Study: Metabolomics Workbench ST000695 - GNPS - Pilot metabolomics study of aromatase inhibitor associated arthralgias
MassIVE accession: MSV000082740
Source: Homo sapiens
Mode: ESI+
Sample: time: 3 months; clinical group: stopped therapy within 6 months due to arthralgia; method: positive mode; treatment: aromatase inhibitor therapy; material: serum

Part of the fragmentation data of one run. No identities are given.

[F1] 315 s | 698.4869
(514.4590,20);
(515.4630,65);
(638.4509,19);
(639.4527,100)

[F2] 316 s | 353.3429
(59.0624,36);
(69.0709,5);
(69.0777,5);
(146.8722,7);
(148.8875,30);
(195.0371,9);
(232.9804,100);
(250.9832,7);
(250.9979,19);
(293.0057,77);
(311.0060,35);
(311.0285,5);
(336.3477,22)

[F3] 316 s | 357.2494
(93.0693,3);
(118.9222,4);
(162.9483,12);
(180.9656,4);
(340.3575,47);
(340.3833,9);
(348.2452,34);
(357.2502,100)

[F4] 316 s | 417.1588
(147.1140,5);
(162.9447,8);
(222.0299,5);
(229.0057,14);
(240.0285,5);
(264.2651,13);
(271.2090,5);
(305.0367,12);
(335.1723,9);
(342.2475,6);
(348.2440,36);
(357.2497,91);
(357.7432,6);
(361.0762,6);
(361.0916,8);
(366.2571,10);
(386.7707,12);
(417.1603,100)

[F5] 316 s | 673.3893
(184.0658,100);
(491.9678,65);
(560.0678,23);
(673.3838,51)

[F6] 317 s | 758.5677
(184.0739,18);
(281.0539,1);
(515.4572,4);
(638.4332,2);
(639.4487,4);
(639.4697,3);
(697.5242,3);
(698.5294,37);
(758.5638,100)

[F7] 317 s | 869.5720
(184.0736,20);
(675.5402,100);
(869.5791,20)

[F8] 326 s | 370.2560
(118.9215,2);
(136.9312,3);
(162.9485,21);
(180.9550,1);
(191.1143,3);
(262.2501,11);
(264.2659,5);
(325.2811,1);
(325.3397,1);
(331.7149,12);
(353.2586,5);
(353.3427,5);
(361.2531,23);
(370.2574,100)

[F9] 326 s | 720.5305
(184.0738,10);
(500.4835,9);
(518.4929,14);
(518.5199,4);
(621.3489,74);
(690.9861,4);
(691.0127,4);
(720.5333,100)

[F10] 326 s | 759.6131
(184.0736,29);
(701.5564,100)

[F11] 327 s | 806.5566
(184.0726,16);
(222.0904,3);
(396.1786,1);
(537.3285,1);
(537.3495,4);
(541.4700,2);
(606.4073,1);
(606.4307,1);
(621.4258,6);
(649.4161,2);
(650.4255,3);
(661.4641,13);
(667.5087,2);
(690.4729,3);
(724.5385,5);
(748.5447,20);
(789.5031,3);
(806.5579,100)

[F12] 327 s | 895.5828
(184.0738,18);
(701.5574,100);
(895.5928,15)

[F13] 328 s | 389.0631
(116.9674,27);
(195.0354,100);
(371.0548,19);
(389.0633,7)

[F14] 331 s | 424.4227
(59.0615,100);
(149.0200,7);
(239.1519,6);
(364.2656,8);
(424.4272,67)

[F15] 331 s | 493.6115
(165.0962,6);
(195.0336,18);
(195.0475,18);
(307.1128,28);
(363.1755,24);
(364.1724,24);
(364.1969,6);
(420.2369,42);
(430.3778,100);
(448.3516,20);
(476.3045,69)

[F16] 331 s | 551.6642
(59.0624,13);
(133.0919,2);
(239.1453,4);
(469.3567,31);
(551.6707,100)

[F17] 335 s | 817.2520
(59.0618,7);
(184.0752,5);
(219.1746,17);
(220.1763,6);
(362.1678,5);
(564.3394,6);
(564.3571,4);
(593.4343,2);
(593.9552,3);
(632.3252,3);
(744.4473,5);
(757.4870,3);
(758.4123,8);
(758.4512,2);
(758.5580,3);
(759.5495,4);
(800.5106,2);
(817.2527,100)

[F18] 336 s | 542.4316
(114.0655,27);
(165.0954,6);
(206.9928,5);
(225.0070,15);
(253.0377,6);
(507.3178,3);
(507.3457,66);
(525.3487,25);
(542.4280,100)

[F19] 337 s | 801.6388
(184.0733,26);
(185.0707,1);
(219.1751,3);
(429.3767,2);
(525.3157,2);
(617.4430,2);
(617.4769,4);
(618.4582,27);
(742.4543,27);
(783.6406,2);
(784.5781,2);
(798.9528,2);
(801.6492,100)

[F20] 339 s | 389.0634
(116.9678,26);
(195.0361,100);
(371.0555,19);
(389.0666,7)

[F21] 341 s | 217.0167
(98.9727,13);
(115.9666,3);
(133.9739,1);
(155.0769,15);
(158.0116,4);
(173.0837,8);
(175.9855,11);
(217.0195,100)

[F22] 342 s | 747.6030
(184.0721,32);
(195.0329,3);
(465.3435,3);
(491.3537,2);
(689.5601,26);
(729.5884,4);
(729.6136,2);
(747.6002,100)

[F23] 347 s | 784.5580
(184.0724,18);
(219.1739,100)

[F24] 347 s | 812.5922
(184.0721,15);
(754.5386,100);
(812.5886,23)

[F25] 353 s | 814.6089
(184.0728,12);
(756.5520,100);
(814.5988,20)

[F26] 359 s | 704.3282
(124.9999,4);
(184.0729,100);
(185.0761,18)

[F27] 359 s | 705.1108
(184.0731,100);
(185.0758,16)

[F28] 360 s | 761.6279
(184.0729,24);
(703.5744,100)

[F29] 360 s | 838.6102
(184.0730,11);
(780.5528,100);
(838.6046,15)

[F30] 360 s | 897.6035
(184.0729,17);
(703.5737,100);
(897.6027,17)

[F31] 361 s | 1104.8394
(184.0719,15);
(542.4786,5);
(666.4826,9);
(667.4758,4);
(703.5736,98);
(704.5707,56);
(725.5533,100);
(726.5612,50);
(780.5653,15);
(802.5172,5);
(802.5370,15);
(802.5707,5);
(803.5452,9);
(1104.8265,84)

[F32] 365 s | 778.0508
(184.0728,100);
(185.0757,14);
(595.4637,6);
(756.5518,54);
(757.5486,9)

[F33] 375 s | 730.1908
(184.0731,100)

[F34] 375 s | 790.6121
(184.0730,18);
(369.3513,5);
(732.5533,100);
(756.5514,5)

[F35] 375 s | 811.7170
(125.0007,6);
(184.0731,100);
(185.0745,32);
(186.0770,27);
(478.3258,5);
(496.3262,5);
(806.5663,99)

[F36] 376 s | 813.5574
(184.0736,100);
(214.0812,12);
(343.1913,5);
(478.3192,7);
(502.3244,6);
(558.3048,4);
(623.4922,11);
(628.5291,5);
(630.5067,8);
(685.4321,5);
(782.6041,7);
(784.5656,5);
(796.6111,7);
(802.5960,29);
(803.5983,16);
(806.5732,30);
(807.5765,24);
(808.5639,6)

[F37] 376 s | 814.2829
(184.0738,56);
(185.0742,4);
(478.3315,14);
(526.3251,11);
(629.5388,8);
(673.4817,5);
(685.9218,7);
(754.5385,5);
(756.5541,100);
(802.5858,12);
(803.5759,7);
(804.5236,4);
(804.5834,16);
(806.5488,23);
(806.5797,38);
(807.5676,44);
(808.5660,15);
(808.6099,7)

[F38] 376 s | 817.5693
(184.0724,36);
(645.4828,15);
(759.5673,18);
(769.4750,17);
(806.5648,100);
(807.5676,28);
(808.5751,38);
(809.5780,35);
(810.5832,22)

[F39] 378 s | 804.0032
(184.0730,53);
(185.0764,4);
(782.5682,92);
(783.5710,100);
(784.5717,23)

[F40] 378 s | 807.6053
(124.9997,5);
(184.0728,100);
(185.0756,37);
(804.9788,12)

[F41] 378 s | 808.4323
(184.0729,100);
(185.0758,24);
(186.0773,8)

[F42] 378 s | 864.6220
(184.0730,10);
(806.5665,100);
(864.6209,16)

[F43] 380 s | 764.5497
(184.0728,5);
(579.5318,11);
(623.5030,100)

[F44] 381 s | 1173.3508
(184.0727,9);
(758.5680,28);
(782.5681,100);
(783.5717,6);
(805.5637,5);
(806.5673,31);
(1173.3400,7)

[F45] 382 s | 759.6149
(125.0003,9);
(184.0731,100);
(184.9622,6);
(185.0758,37);
(757.1371,19)

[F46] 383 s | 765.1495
(184.0733,24);
(185.0750,7);
(576.5002,5);
(579.5381,21);
(580.5397,8);
(623.5002,100);
(624.5039,52);
(759.5668,18);
(759.6021,6)

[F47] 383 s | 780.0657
(184.0730,52);
(185.0760,6);
(758.5685,75);
(759.5724,100);
(760.5736,41)

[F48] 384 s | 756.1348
(184.0727,100);
(185.0751,16);
(733.5557,9);
(734.5583,13);
(735.5673,13)

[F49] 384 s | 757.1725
(184.0735,100);
(754.5455,8)

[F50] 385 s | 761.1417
(184.0735,100);
(185.0764,28);
(186.0779,11)

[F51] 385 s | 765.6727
(184.0724,6);
(579.5380,17);
(580.5388,26);
(623.5027,6);
(624.5064,100)

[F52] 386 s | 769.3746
(184.0733,23);
(185.0768,4);
(579.5348,23);
(580.5363,100);
(721.4799,6);
(752.5525,5);
(758.5699,44);
(759.5720,36);
(760.5754,49);
(761.5806,34);
(762.5792,11)

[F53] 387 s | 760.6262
(124.9995,5);
(184.0728,100);
(185.0757,56);
(186.0775,28);
(758.1328,11)

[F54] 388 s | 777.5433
(184.0722,5);
(185.0759,1);
(478.2521,1);
(478.3270,9);
(490.2923,1);
(502.3254,12);
(575.5015,4);
(637.4240,2);
(640.2453,1);
(649.4240,5);
(737.4464,3);
(754.5738,1);
(758.5695,8);
(760.5442,1);
(772.5124,1);
(777.5438,100)

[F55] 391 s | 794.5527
(184.0721,84);
(185.0759,8);
(186.0777,5);
(605.5551,7);
(653.5478,20);
(721.4741,4);
(758.5709,21);
(759.5596,8);
(760.5740,8);
(761.5720,5);
(771.4952,5);
(780.5475,28);
(782.5679,18);
(783.5681,5);
(784.5830,60);
(785.5859,100);
(786.5874,79);
(787.5905,20)

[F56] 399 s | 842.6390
(184.0728,10);
(784.5833,100);
(842.6360,15)

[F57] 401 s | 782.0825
(184.0731,100);
(758.5651,6);
(759.5732,13);
(760.5784,17);
(761.5776,9)

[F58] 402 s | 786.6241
(184.0729,100);
(185.0760,42);
(186.0773,16);
(784.0605,8)

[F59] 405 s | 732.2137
(184.0734,100)

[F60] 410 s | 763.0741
(124.9998,4);
(184.0728,100);
(185.0761,33);
(186.0773,13)

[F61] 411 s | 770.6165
(184.0729,96);
(185.0756,19);
(186.0776,7);
(760.5847,45);
(761.5873,100);
(762.5911,83);
(763.5916,26)

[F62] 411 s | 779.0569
(184.0724,51);
(478.3318,16);
(504.3465,7);
(505.3500,4);
(637.5397,26);
(651.4338,5);
(734.5644,9);
(758.5934,5);
(760.5876,100);
(761.5707,23);
(761.5938,27);
(762.5733,18);
(762.6048,10);
(763.5851,12);
(768.6083,5);
(779.0676,33)

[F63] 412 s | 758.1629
(184.0732,100)

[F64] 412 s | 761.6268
(125.0003,8);
(184.0731,100);
(184.9622,5);
(185.0759,35);
(759.1478,17)

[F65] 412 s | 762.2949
(124.9997,4);
(184.0730,100);
(185.0761,22)

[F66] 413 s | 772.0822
(184.0726,70);
(185.0753,6);
(577.5180,4);
(599.5027,11);
(600.5012,5);
(723.4879,16);
(724.4943,11);
(760.5801,100);
(761.5837,78);
(762.5912,6);
(766.5766,9);
(772.0746,17)

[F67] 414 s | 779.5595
(184.0722,7);
(478.2465,1);
(478.3277,8);
(504.3452,10);
(510.3155,1);
(577.5152,5);
(607.5581,3);
(638.5460,2);
(651.4357,5);
(720.5169,2);
(720.5513,3);
(739.4695,2);
(760.5815,19);
(761.5865,5);
(763.5784,1);
(763.6033,2);
(777.0766,2);
(779.5587,100)

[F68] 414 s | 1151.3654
(184.0721,8);
(723.4902,7);
(760.5809,100);
(761.5864,12);
(782.5684,91);
(1151.3646,37)

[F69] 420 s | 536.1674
(147.0631,11);
(149.0445,10);
(207.0370,4);
(209.0185,4);
(221.0908,4);
(265.0187,4);
(281.0511,79);
(299.0611,21);
(324.9801,4);
(326.9698,20);
(341.0175,10);
(344.9712,6);
(355.0624,5);
(415.0376,29);
(503.1055,29);
(519.1377,25);
(536.1671,100)

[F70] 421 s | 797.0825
(184.0721,64);
(185.0747,14);
(186.0792,5);
(760.5688,6);
(760.5986,5);
(761.5812,7);
(782.5635,5);
(783.5707,10);
(786.6028,35);
(787.6016,96);
(788.6046,100);
(789.6154,64);
(790.6057,6);
(797.0922,5)

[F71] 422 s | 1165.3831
(184.0714,14);
(758.5394,5);
(758.5677,32);
(759.5757,5);
(760.5820,90);
(761.5853,9);
(774.5970,7);
(782.5596,10);
(783.5723,9);
(783.5980,7);
(784.5770,12);
(786.5964,100);
(787.6165,17);
(808.5734,6);
(810.6013,61);
(811.5974,5);
(811.6116,7);
(1165.3871,21)

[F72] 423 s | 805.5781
(184.0723,12);
(185.0759,1);
(478.3289,1);
(502.3249,8);
(502.3510,1);
(504.3444,2);
(506.3604,9);
(523.3173,1);
(603.5304,3);
(663.4387,5);
(664.2667,1);
(760.5734,2);
(765.4690,1);
(782.5614,5);
(786.5965,12);
(787.5954,2);
(788.6043,1);
(805.5748,100)

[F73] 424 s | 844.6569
(184.0728,11);
(786.5994,100);
(844.6498,16)

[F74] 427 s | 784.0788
(184.0732,100);
(185.0763,7);
(760.5873,4);
(761.5882,11);
(762.5907,11);
(763.5955,6)
